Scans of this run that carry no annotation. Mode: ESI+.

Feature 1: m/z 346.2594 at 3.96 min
139.1078  14
145.1032  15
147.1111  16
149.1314  15
159.1178  20
160.1342  14
207.1334  14
212.1635  14
214.0621  17
257.1265  38
272.1914  17
309.1873  19
338.7114  17
346.2582  100

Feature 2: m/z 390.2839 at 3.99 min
86.0575  6
104.0709  41
179.0878  6
197.1086  6
197.1352  8
204.1632  12
335.2378  9
353.2447  11
371.1222  7
371.2610  8
371.2904  9
388.1927  7
388.2293  8
390.2859  100

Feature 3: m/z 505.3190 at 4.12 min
121.1008  48
173.1312  64
201.1292  59
449.3102  46
451.3021  46
467.3271  100
469.2953  85
485.2984  64
485.3166  69
487.3123  47
502.2577  60
502.3589  44
503.2769  50
503.3175  49

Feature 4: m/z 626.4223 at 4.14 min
185.1289  7
199.1825  9
213.1242  5
216.1342  10
227.1770  24
298.2165  7
301.1534  7
319.1743  9
329.0659  10
381.2409  7
472.1766  6
608.4144  11
623.3333  7
626.4235  100

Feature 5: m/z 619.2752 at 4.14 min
267.1125  13
271.1436  28
305.1508  100
315.1356  16
355.1635  17
451.2075  22
452.2051  15
573.2758  14
575.2850  79
603.2874  19
616.3963  14
617.2651  21
617.3226  15
619.2720  30

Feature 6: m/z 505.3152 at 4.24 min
121.1000  60
171.1207  38
173.1331  49
185.1330  44
207.1371  38
423.2922  52
439.2823  47
451.2808  58
469.2911  54
485.3145  44
487.3111  75
502.3170  38
503.3018  83
505.3083  100

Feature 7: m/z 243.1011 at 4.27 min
105.0688  13
107.0487  30
109.0560  5
123.0427  80
128.0401  5
133.0646  100
134.0660  6
149.0564  8
152.0411  5
197.1500  5
211.1391  5
219.0993  6
220.1698  5
243.1029  100

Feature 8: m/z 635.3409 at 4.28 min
299.1364  29
358.1537  37
387.1897  100
388.1969  25
464.2184  23
465.2329  38
466.2354  38
510.2537  17
513.2773  15
589.3029  50
591.3151  39
633.2877  14
633.3479  15
635.3422  61

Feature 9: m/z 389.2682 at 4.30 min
135.1184  35
145.1024  38
171.1132  28
211.1566  25
217.1377  37
335.2392  32
337.2412  26
353.2501  68
369.1801  29
369.2341  35
371.2565  100
387.1804  41
387.2558  44
389.2711  67

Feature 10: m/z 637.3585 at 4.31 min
299.1398  35
358.1521  27
359.1572  32
387.1916  95
388.1974  27
466.2343  100
467.2378  21
512.2748  28
513.2802  33
589.3030  31
591.3173  53
592.3201  25
635.3467  46
637.3588  44

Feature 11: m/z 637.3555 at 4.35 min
299.1359  21
358.1547  24
359.1606  32
387.1927  100
388.1967  30
466.2323  69
467.2344  24
512.2791  37
513.2856  29
589.2991  34
591.3170  84
592.3196  28
635.3369  42
637.3517  56

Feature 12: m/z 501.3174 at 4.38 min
145.1035  66
157.0998  46
159.1174  68
171.1180  54
211.1298  44
212.1322  53
465.3002  74
466.3342  49
467.3242  43
483.3110  88
485.3243  100
499.2659  69
499.3085  70
501.3213  66

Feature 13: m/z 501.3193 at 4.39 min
125.0604  65
143.1087  80
173.1319  98
185.1330  78
187.1498  71
189.0866  88
271.0733  67
449.2879  64
467.2704  77
481.2459  85
483.2532  88
483.3105  99
498.2727  94
499.2371  100

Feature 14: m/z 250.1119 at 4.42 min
110.0660  6
131.0350  6
131.0895  7
164.0389  5
165.0263  5
165.0613  6
182.0505  93
194.0540  13
200.1277  9
225.1801  6
227.1128  7
228.0634  6
237.1162  7
250.1137  100

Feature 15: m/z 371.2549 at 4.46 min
135.0816  22
149.1306  28
169.1028  24
173.1333  22
201.1673  22
213.1666  32
229.1619  23
249.0933  22
335.2381  21
353.2412  50
355.2613  100
369.2248  31
369.2666  29
371.2585  66

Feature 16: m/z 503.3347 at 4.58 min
95.0862  35
145.1006  48
163.1464  35
175.1443  72
183.1196  41
185.1329  45
187.1465  37
455.3130  48
465.2737  38
483.3051  42
485.3213  49
501.2526  34
501.3158  70
503.3396  100

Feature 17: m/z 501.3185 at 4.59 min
173.1319  23
175.1437  21
187.1472  33
203.1474  20
437.3016  40
455.3145  34
462.2637  22
465.2928  32
483.3097  29
485.3291  20
499.2643  25
499.3042  22
499.3358  21
501.3142  100

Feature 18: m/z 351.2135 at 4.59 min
133.0998  14
135.1177  8
172.1243  8
189.0754  9
207.0659  8
235.0864  8
256.0565  8
287.2003  7
317.1600  8
331.1896  9
331.2295  8
333.2022  8
349.1974  34
351.2153  100

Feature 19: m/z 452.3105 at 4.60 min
109.1035  16
144.0990  38
145.1024  26
155.0700  12
156.0775  16
163.1136  11
179.0923  10
197.1319  12
247.1232  12
303.0479  36
433.2826  13
433.3340  12
450.2854  22
452.3076  100

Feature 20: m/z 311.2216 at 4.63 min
91.0531  24
145.0290  22
161.1334  24
193.0945  25
252.1824  24
264.1689  40
275.2031  60
290.1424  28
290.1766  25
293.1774  29
293.2160  100
294.2148  55
309.2104  21
311.2171  68

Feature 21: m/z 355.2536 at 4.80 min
145.1001  9
148.1214  3
171.1181  4
181.0949  4
201.1609  4
225.1644  5
227.1751  3
249.1673  4
251.0999  3
261.1919  4
271.1517  3
321.1719  4
353.2296  62
355.2496  100

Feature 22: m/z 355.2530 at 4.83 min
81.0685  9
83.0866  11
119.0828  9
135.1231  13
145.1117  9
149.1293  9
157.1015  10
171.1181  9
192.0141  14
216.1391  14
239.1785  9
295.2064  10
353.1779  9
353.2299  100

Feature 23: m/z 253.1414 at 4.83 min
104.1107  6
119.0336  6
120.0818  8
175.0383  11
181.0456  6
185.0906  6
188.0600  6
195.0996  6
207.0619  21
214.1087  8
215.1240  7
233.1375  12
242.0928  7
253.1412  100

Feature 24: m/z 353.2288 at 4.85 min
130.0887  8
145.1013  7
147.0444  6
147.1180  13
181.1203  8
289.1903  6
291.1949  6
322.6855  9
333.1751  8
333.1976  7
334.2137  6
337.2000  9
351.2117  32
353.2274  100

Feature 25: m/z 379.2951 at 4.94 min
85.0641  10
149.0735  11
149.1289  10
221.0776  11
223.0610  10
245.1906  9
291.1251  14
345.2493  12
359.2621  12
361.2022  10
361.2801  18
377.2319  21
377.2810  39
379.2921  100

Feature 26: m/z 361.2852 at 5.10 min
151.0761  14
161.0990  10
161.1387  10
163.0747  10
166.0901  10
168.0416  10
194.1193  9
325.2143  11
341.2470  18
344.2596  15
345.2750  12
359.2327  10
359.2658  10
361.2888  100

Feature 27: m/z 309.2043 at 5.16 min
131.0903  6
140.9810  7
170.1460  6
215.0602  7
248.0871  6
248.1449  16
267.1496  7
268.1526  7
275.7076  7
295.6740  7
296.6848  7
300.1682  13
307.6761  13
309.2032  100

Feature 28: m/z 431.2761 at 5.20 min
161.1293  9
201.1645  5
229.1526  6
234.1132  8
365.1983  5
371.2697  11
381.3413  6
408.2421  5
412.2884  7
413.3051  12
429.2544  24
429.3048  11
429.3686  7
431.2802  100

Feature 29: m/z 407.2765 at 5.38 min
95.0878  25
159.1222  27
175.1159  34
351.2280  25
353.2486  62
355.2613  32
369.2402  42
371.2571  84
372.2673  36
387.2521  44
389.2692  100
405.2033  26
405.2657  61
407.2798  44

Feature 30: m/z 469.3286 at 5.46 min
95.0855  54
147.1169  63
171.1149  51
173.1313  88
175.1104  51
185.1315  50
187.1472  100
201.1633  59
231.1421  57
437.3073  65
451.3216  84
453.3352  63
455.3198  73
469.3336  89

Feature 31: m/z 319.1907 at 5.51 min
165.0900  45
178.0805  34
202.1032  34
203.1065  58
257.1507  53
265.1472  37
283.1736  28
301.1812  100
303.6667  30
305.0742  39
306.0848  41
306.1584  44
306.6805  33
319.1936  95

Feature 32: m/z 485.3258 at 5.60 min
159.1161  40
161.1301  49
173.1340  37
175.1476  39
187.1494  44
439.3158  42
451.2809  45
455.3091  32
467.3145  46
469.3270  46
482.2763  34
482.7799  55
483.2990  35
485.3218  100

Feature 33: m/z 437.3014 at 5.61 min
109.0991  5
125.0940  7
204.1753  35
239.1823  4
267.2058  32
268.2156  7
276.1944  16
277.1988  5
280.1274  4
339.2280  18
401.2393  4
401.2763  4
435.2874  6
437.2993  100

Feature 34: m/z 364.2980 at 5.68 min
109.1047  12
145.1062  8
149.0235  10
227.9122  8
270.2325  9
277.1266  8
291.2834  72
318.2940  18
319.2975  9
320.3098  10
344.1943  11
347.3036  23
362.3077  17
364.2942  100

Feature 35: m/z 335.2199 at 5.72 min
95.0779  17
111.0814  17
121.0980  16
165.0762  16
183.0946  15
188.0332  16
231.1345  19
279.2041  19
279.2393  18
302.1807  23
315.1840  20
325.6809  22
333.2022  57
335.2168  100

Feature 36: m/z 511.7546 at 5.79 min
119.0896  17
121.1026  17
159.1148  22
187.1555  17
279.0390  26
335.0326  24
387.7538  16
481.0793  23
482.0813  16
492.2636  17
500.2434  100
500.7457  52
501.2526  17
509.2985  29

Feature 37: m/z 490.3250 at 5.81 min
81.0695  62
147.1158  64
159.1150  67
175.1487  56
177.1650  54
191.1802  84
407.2953  64
425.3003  93
426.3073  46
453.2980  61
453.3371  70
471.3109  100
472.3554  42
488.3110  42

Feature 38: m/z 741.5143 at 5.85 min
116.0709  7
133.1013  3
158.0948  5
168.0775  10
220.1124  7
229.1298  8
283.1393  100
284.1455  8
299.1360  8
301.1498  15
738.4508  4
739.3825  4
739.4958  10
741.5175  56

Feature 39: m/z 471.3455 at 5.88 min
119.0865  54
133.1009  84
147.1173  49
149.1333  66
159.1175  65
161.1347  58
193.1615  50
201.1644  57
213.1658  55
407.3302  54
453.3344  71
455.3110  60
469.2844  59
469.3310  100

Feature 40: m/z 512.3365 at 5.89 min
118.0880  4
121.0999  4
175.1518  4
183.1196  5
244.1454  4
298.1115  6
484.3353  8
491.2375  5
500.2331  5
500.2633  5
500.8344  5
509.3125  14
510.3336  13
512.3366  100

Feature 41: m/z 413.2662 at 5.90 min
109.0997  5
118.0883  6
133.1022  4
157.1033  5
175.1470  6
185.1345  5
271.2269  27
272.2316  9
361.2572  5
371.1903  5
394.3367  6
397.3037  8
411.2696  21
413.2690  100

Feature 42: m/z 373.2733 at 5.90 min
107.0845  20
119.0841  18
133.1021  44
135.1190  21
147.1203  30
153.0919  22
159.1188  24
161.1302  47
308.2560  28
337.2495  27
337.2807  31
355.2610  88
355.2926  42
357.2811  100

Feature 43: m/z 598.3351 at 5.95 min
116.0495  5
146.0592  7
162.0542  90
163.0582  12
180.1021  15
190.0490  26
208.0602  100
209.0599  9
213.1632  5
303.1734  9
575.2936  6
595.3563  6
596.3823  6
598.3375  10

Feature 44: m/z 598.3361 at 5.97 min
146.0597  18
162.0552  55
163.0579  8
180.1107  7
190.0516  35
191.0450  7
208.0604  100
209.0611  9
303.1747  8
355.2627  6
509.3554  8
529.2826  7
575.2925  15
598.3397  9

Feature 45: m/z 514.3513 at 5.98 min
83.0842  7
114.0678  4
165.0899  4
171.1183  5
174.1386  5
241.1996  5
298.1111  7
465.2489  7
474.3262  5
484.3347  15
511.3015  7
511.3557  5
512.3414  19
514.3528  100

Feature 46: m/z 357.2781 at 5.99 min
81.0712  31
93.0690  36
95.0873  24
153.0882  28
161.1343  25
189.0909  26
203.1382  24
209.1585  21
233.1541  23
261.1878  26
265.2427  23
355.1908  27
355.2444  28
357.2780  100

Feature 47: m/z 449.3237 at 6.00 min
85.0639  13
147.1165  12
169.0984  11
173.1299  22
251.1780  16
253.1949  17
269.1900  23
271.2058  63
289.2171  53
405.3084  11
431.3218  14
447.2367  12
447.2994  46
449.3285  100

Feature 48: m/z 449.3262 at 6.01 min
131.0847  19
253.2050  26
269.1857  27
271.2078  82
272.2091  18
289.2168  82
290.2212  28
297.1346  27
431.3067  68
432.2632  17
446.2889  18
447.2804  40
447.3139  68
449.3208  100

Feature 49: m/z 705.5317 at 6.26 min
279.2324  31
297.2438  14
298.2684  8
309.2581  16
315.2527  23
316.2818  100
317.2922  18
337.2554  14
355.2643  21
373.2762  24
391.2862  26
687.5187  13
688.5192  14
703.5139  8

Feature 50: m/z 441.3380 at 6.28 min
95.0879  28
109.1012  33
119.0855  52
133.1015  46
149.1302  22
161.1329  36
171.1165  22
175.1445  28
177.1619  46
189.1644  42
203.1811  30
423.3231  38
439.3526  31
441.3400  100

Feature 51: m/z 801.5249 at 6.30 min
147.1147  2
297.2395  2
391.2813  3
409.2544  3
411.1809  2
411.2502  100
412.2543  31
413.2666  99
414.2715  19
415.2701  4
429.2604  3
431.2771  3
799.5068  4
801.5271  13

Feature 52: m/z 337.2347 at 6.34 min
98.0277  32
161.0965  31
162.0791  75
256.1445  58
257.1495  37
265.1417  30
268.2316  38
286.1512  39
299.1261  36
300.1929  33
307.9354  35
315.1765  51
335.1880  41
335.2223  100

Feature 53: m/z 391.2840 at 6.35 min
145.1013  17
213.1638  10
309.2556  39
325.2518  27
337.2524  27
353.2460  15
355.2626  78
356.2649  18
371.2570  94
372.2612  26
373.2729  100
374.2766  22
389.2679  16
391.2863  50

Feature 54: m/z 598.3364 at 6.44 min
144.0449  4
146.0600  3
162.0548  51
163.0585  5
190.0491  23
191.0495  2
208.0604  100
209.0632  13
355.2630  28
356.2691  10
373.2715  4
562.3152  3
580.3427  2
598.3405  8

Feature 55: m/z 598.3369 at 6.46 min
162.0553  57
163.0569  6
190.0509  18
208.0607  100
209.0633  9
227.1507  2
355.2621  22
356.2651  9
373.2720  2
562.3124  5
575.3264  2
580.3315  4
581.3264  2
598.3396  10

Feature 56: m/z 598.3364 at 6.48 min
146.0583  8
162.0549  31
163.0575  2
190.0509  17
208.0602  100
209.0622  12
299.2615  2
355.2603  30
356.2662  6
373.2730  3
562.3152  5
580.3250  5
595.3693  2
598.3435  7

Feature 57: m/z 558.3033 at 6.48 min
122.0618  12
140.0705  10
158.0804  24
176.0936  37
220.0388  7
285.2428  100
286.2490  14
294.0756  10
355.2490  8
486.2636  11
504.2689  61
522.2856  10
556.3699  7
558.2991  78

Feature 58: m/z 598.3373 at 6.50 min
146.0623  5
162.0552  59
163.0581  9
190.0499  27
208.0601  100
209.0616  7
247.1640  4
273.1861  3
355.2634  36
356.2663  11
373.2735  3
575.3226  3
580.3271  4
598.3391  3

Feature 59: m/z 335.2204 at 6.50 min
95.0789  6
141.0719  8
144.0906  6
151.0765  12
154.9179  6
162.0479  6
241.1635  7
265.1366  7
315.2130  8
324.6841  8
327.2202  7
333.1980  15
333.2720  10
335.2188  100

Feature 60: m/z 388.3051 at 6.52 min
153.0728  12
199.1467  14
213.1660  12
301.2331  15
319.3078  16
325.2488  26
326.2557  15
351.2467  15
353.2557  15
355.2607  16
367.1502  15
368.2600  18
371.2607  66
388.3040  100

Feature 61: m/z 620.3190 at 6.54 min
183.1165  6
230.0429  51
247.1729  9
317.0621  8
320.1435  8
371.1244  6
413.2659  12
446.3258  6
581.3192  6
617.4186  6
617.4637  9
618.3167  13
618.4336  12
620.3182  100

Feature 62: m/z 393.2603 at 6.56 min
136.9278  4
161.1332  4
163.1095  5
193.0857  4
277.1108  4
319.3167  23
320.3224  9
346.3289  11
348.3324  6
391.2038  5
391.2453  29
391.2906  8
391.7329  5
393.2587  100

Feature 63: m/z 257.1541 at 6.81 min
83.0838  18
115.0570  18
167.0415  22
171.0369  20
172.9520  16
184.0912  26
197.1004  24
225.1339  81
233.1295  45
234.1362  100
237.1425  36
243.1439  41
246.1485  69
255.1543  21

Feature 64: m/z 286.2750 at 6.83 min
81.0673  6
165.0657  6
188.1026  6
203.1290  6
210.0814  9
218.2715  8
232.1219  6
234.1412  6
238.2584  6
240.2719  11
256.2636  17
267.1508  11
268.2593  12
286.2756  100

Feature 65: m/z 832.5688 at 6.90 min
216.0639  2
268.2639  3
299.2585  39
300.2604  6
379.2265  3
422.2667  6
423.2704  2
437.1911  1
440.2766  100
441.2806  20
442.2843  3

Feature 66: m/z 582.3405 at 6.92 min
146.0594  37
174.0553  24
175.0552  4
192.0650  100
193.0687  8
221.1540  3
245.1569  3
355.2633  32
356.2643  4
373.2790  3
546.3146  4
564.3365  4
579.3087  3
582.3417  8

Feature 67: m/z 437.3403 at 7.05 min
95.0865  2
133.1010  2
155.0095  2
173.0226  1
198.0517  2
216.0624  4
268.2633  9
269.2685  2
299.2586  100
300.2618  10
379.2231  5
422.2668  24
423.2685  2
437.3430  3

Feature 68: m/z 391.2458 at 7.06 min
128.0710  2
132.0647  2
146.1010  2
172.9523  1
176.1111  2
203.8980  1
217.1890  1
223.1723  1
316.0931  1
358.2653  1
362.1906  1
389.2767  3
389.3639  1
391.2455  100

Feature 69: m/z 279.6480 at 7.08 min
81.0711  41
86.0922  39
125.0001  71
131.0033  34
136.9302  60
149.0204  33
154.9415  86
172.9506  100
184.0715  75
190.9670  66
210.9686  77
228.9794  98
240.1015  69
249.1192  59

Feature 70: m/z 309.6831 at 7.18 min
159.1148  20
197.0996  26
243.1475  33
287.1698  18
288.6840  29
293.2006  20
296.1752  35
296.6821  36
297.1781  36
298.1760  100
298.6777  90
299.1876  42
300.1897  25
307.1813  39

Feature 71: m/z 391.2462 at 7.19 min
141.0153  3
177.0016  3
207.1119  4
229.2024  3
232.1330  4
237.7369  3
266.1405  3
352.6531  3
357.2901  3
371.2956  4
374.2133  3
389.1867  3
389.2573  5
391.2450  100

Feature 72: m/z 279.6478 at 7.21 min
81.0679  14
86.0971  18
104.1063  30
118.9222  18
125.0017  23
131.0012  23
149.0133  12
163.0164  15
167.0460  17
184.0738  100
198.9734  19
210.9714  19
228.9785  18
240.0981  39

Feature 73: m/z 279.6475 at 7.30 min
81.0680  86
95.0867  45
104.1063  94
109.1027  69
119.0842  43
123.1154  68
158.0416  53
172.9529  88
181.0139  46
184.0738  100
216.9802  52
217.0899  51
224.1252  51
274.2085  44

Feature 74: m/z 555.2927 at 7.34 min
98.9830  9
147.0423  8
155.0101  62
184.0721  15
313.2751  100
314.2747  11
317.0606  9
385.2699  8
401.2908  9
537.2745  23
538.2756  9
552.3186  10
553.2907  13
555.2924  48

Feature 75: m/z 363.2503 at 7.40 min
98.0637  13
105.0453  11
149.0248  27
213.1615  12
234.1563  14
266.1395  11
293.1498  13
320.2150  16
346.2445  15
355.7276  11
361.1911  20
361.2252  37
361.3278  10
363.2502  100

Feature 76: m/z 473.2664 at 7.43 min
136.9310  11
299.2618  11
313.2737  19
364.9678  11
415.2233  13
433.2318  100
434.2346  20
442.7399  12
449.1969  13
451.7391  11
467.2067  17
471.3084  10
471.3401  10
473.2664  39

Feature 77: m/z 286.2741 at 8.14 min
83.0837  7
125.0847  7
129.9746  6
133.1058  10
149.1337  7
165.0414  9
180.0812  14
195.0331  7
247.1331  8
266.1502  6
269.2461  10
270.2487  8
271.1002  6
286.2716  100

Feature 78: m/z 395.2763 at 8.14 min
119.0875  6
123.0420  5
147.1201  6
155.0104  9
175.1476  5
261.1971  4
292.2599  5
320.2536  5
347.2635  5
375.3206  4
377.3154  8
393.2609  5
393.3342  6
395.2777  100

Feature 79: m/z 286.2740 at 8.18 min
118.0730  6
121.1030  6
155.0264  6
165.1269  7
178.1143  6
184.0748  7
235.1245  8
244.1270  7
248.2525  7
255.1409  12
268.2687  8
270.0674  6
275.1576  8
286.2722  100

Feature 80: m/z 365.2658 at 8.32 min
99.1168  15
123.0432  22
137.0607  17
149.1090  8
156.0020  9
163.0727  11
245.1583  8
345.2815  23
345.3225  17
346.2805  9
363.2483  100
363.2941  8
363.3393  27
365.2662  57

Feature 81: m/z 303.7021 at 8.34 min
136.9301  14
179.0558  14
189.1633  20
211.2022  16
228.9813  17
242.1633  22
251.1709  17
260.1724  18
280.6880  21
281.1884  28
292.1928  82
292.6971  100
293.1948  14
301.1964  17

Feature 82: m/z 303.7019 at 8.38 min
121.0999  13
229.2169  8
251.1625  9
259.1730  8
260.1739  22
281.1888  9
290.1982  7
291.1799  15
292.1918  100
292.6963  71
293.1899  7
299.6746  27
301.1935  9
301.6991  9

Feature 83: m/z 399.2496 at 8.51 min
93.1026  2
107.0869  2
149.1354  2
151.0786  3
159.1480  2
231.0986  2
250.7254  3
277.2175  3
322.2727  2
324.3109  2
380.3328  2
397.2940  5
397.3919  11
399.2499  100

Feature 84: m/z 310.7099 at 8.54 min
175.1519  7
229.1970  8
231.1629  11
240.1652  69
241.1630  7
249.1681  15
264.2714  10
287.6916  9
292.2623  100
293.2636  20
296.6920  7
299.2014  97
299.7059  59
308.2071  24

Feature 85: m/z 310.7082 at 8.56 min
97.9904  8
110.1044  8
121.1007  11
135.1158  9
231.1585  17
240.1624  52
249.1673  14
288.1955  8
292.2625  90
293.2647  17
299.2002  100
299.7027  52
308.2023  33
308.7077  28

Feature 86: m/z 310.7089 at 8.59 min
231.1598  12
240.1643  46
249.1707  24
264.2687  8
266.1511  10
287.6966  11
292.2656  100
293.2628  11
299.1996  47
299.7032  54
300.2053  11
301.1953  8
308.2024  24
309.1277  12

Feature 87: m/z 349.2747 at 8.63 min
115.0389  9
123.0406  7
145.1085  6
159.0327  6
179.1449  16
180.1363  11
208.0991  7
225.0757  11
258.1621  10
293.2073  19
322.6500  6
347.2945  23
347.3402  18
349.2756  100

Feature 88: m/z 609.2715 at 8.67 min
126.0378  5
151.0743  5
433.1921  7
435.3450  6
436.3576  6
448.2252  5
476.2224  8
549.2384  5
550.2415  5
581.2878  5
594.6409  4
606.4379  8
607.4442  7
609.2699  100

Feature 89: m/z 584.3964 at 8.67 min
125.0633  27
362.2379  21
395.2894  23
403.3423  23
419.3372  33
537.2823  66
538.2902  31
561.3451  94
562.3458  40
566.3899  100
567.3850  46
581.3282  24
581.3735  36
582.3612  26

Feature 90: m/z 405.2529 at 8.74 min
173.0851  4
188.1013  17
203.1187  14
216.1389  6
304.1349  5
332.1669  14
333.1610  13
334.1655  9
347.1691  6
349.1907  49
350.1930  7
388.2242  5
389.2169  4
405.2528  100

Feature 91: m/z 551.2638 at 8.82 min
104.1042  2
184.0734  3
407.2246  4
408.2277  4
421.2322  2
436.2196  3
450.2449  3
452.2520  3
463.2105  3
507.2393  3
523.2722  17
524.2759  5
536.2424  2
551.2651  100

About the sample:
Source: Mus musculus
Instrument: maXis
Preparation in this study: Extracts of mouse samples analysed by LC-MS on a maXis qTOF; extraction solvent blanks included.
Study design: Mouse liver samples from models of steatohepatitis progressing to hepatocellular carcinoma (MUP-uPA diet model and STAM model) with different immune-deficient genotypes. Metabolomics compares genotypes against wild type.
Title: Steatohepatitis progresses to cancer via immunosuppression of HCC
